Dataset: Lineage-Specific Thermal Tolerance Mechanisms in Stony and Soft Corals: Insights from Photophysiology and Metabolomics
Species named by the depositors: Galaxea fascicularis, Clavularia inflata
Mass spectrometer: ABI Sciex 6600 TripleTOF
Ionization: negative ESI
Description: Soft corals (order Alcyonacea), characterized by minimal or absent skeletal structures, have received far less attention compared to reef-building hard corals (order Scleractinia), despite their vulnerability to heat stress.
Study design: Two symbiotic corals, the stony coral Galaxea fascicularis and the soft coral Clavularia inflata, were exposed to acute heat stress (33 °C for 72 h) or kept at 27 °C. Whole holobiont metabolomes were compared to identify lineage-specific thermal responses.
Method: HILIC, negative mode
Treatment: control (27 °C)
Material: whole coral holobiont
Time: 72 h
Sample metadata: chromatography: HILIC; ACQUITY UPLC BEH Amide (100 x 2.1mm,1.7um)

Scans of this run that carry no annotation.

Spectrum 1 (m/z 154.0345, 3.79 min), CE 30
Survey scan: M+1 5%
81.9524:100 81.9581:18

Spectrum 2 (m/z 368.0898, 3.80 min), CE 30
201.0241:100 59.0143:33 157.0356:26 61.9916:3

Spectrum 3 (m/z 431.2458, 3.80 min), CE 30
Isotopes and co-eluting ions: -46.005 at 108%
357.2082:100 341.2278:31 139.0471:20 59.0125:9

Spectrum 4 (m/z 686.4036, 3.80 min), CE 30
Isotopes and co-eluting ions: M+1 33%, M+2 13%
686.4137:100 656.4115:2

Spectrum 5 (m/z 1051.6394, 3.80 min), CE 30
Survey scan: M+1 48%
1051.6431:100 795.3922:21 797.4190:5 813.4034:4 769.3926:3 797.4495:1

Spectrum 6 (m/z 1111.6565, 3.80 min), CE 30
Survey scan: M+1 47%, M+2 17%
1051.6323:100 795.4060:3 797.4164:2 823.4498:2

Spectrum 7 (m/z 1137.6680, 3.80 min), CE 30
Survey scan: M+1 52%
1077.6455:100 1077.6058:20 1051.6416:16 1077.7025:6

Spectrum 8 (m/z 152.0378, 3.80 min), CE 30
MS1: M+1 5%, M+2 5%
79.9569:100

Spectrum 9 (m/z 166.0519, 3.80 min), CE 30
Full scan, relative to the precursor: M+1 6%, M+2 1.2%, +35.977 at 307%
79.9572:100 121.0228:14 92.0271:9

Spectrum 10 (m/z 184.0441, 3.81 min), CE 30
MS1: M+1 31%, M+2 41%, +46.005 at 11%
81.9516:100 41.9977:61

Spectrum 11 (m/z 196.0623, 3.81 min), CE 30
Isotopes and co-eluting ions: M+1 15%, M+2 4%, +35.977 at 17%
80.9650:100 97.0325:14

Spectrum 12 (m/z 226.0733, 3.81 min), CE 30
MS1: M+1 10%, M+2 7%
152.0374:100 59.0140:88 79.9570:38

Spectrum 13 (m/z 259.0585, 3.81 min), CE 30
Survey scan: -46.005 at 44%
61.9895:100 136.9935:8 59.0147:5 184.0520:4 138.9678:4

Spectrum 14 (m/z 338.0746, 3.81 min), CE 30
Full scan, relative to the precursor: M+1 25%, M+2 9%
248.9865:100 217.9448:52 136.9897:41 248.9653:39 59.0138:32 80.9647:13 61.9877:11

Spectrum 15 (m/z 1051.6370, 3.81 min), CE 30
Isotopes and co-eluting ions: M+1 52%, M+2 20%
1051.6381:100 797.4200:6 795.4052:5 815.4180:4 889.6216:3 797.3866:2 795.3845:2 813.4377:2 559.1793:2 815.4490:1 541.1572:1 813.3976:1 274.0389:1 541.1816:1 823.4207:1

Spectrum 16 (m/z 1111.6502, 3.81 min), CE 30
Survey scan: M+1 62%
1051.6409:100 1051.7238:3

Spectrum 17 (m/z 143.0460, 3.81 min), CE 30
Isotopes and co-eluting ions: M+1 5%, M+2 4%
59.0147:100

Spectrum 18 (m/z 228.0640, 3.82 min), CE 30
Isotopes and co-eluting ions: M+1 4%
79.9570:100 154.0337:37 59.0146:32 106.9803:23 81.9563:19 60.9933:15 152.0394:9 136.0049:4 166.0527:3 151.0371:3 80.9692:2

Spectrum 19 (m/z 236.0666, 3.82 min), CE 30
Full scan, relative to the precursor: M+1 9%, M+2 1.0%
181.0260:100 41.9986:80

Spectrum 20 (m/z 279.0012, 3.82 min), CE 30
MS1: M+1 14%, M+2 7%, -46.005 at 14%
61.9886:100 136.9913:74 80.9650:67

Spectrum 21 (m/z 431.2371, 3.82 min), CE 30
228.0968:100 343.1970:70 114.0517:61 148.1084:46 357.2250:36 313.2223:17

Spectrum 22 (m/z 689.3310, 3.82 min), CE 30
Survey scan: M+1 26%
415.1430:100 397.1251:12 291.1908:12 273.1807:10 522.2857:7 179.0537:5 397.1054:4

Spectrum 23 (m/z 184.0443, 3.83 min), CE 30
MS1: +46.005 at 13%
81.9517:100

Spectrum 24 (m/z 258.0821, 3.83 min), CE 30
184.0453:100 59.0162:57 196.0600:50 138.9867:23 97.0304:16 82.9637:11 61.0209:9 85.0299:7 69.0346:3

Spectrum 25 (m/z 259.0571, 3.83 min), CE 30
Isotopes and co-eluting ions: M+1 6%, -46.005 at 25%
61.9880:100 138.9682:15 96.9585:6 136.9913:4 79.9609:3

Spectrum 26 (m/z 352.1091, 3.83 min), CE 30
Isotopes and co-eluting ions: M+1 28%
112.0418:100 67.0294:69

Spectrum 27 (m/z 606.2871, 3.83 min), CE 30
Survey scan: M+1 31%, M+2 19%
546.2697:100 490.2404:21 261.9935:19 280.0004:17 459.2339:9

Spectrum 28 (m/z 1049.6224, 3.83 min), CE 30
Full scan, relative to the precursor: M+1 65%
1049.6292:100 795.3822:15 546.2681:2

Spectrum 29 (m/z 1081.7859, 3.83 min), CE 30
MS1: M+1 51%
1081.7954:100 1081.7441:5 1081.8456:5

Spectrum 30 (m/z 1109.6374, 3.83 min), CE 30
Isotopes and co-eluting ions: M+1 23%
1049.6178:100 1049.6565:29 1109.6395:9 821.4054:8
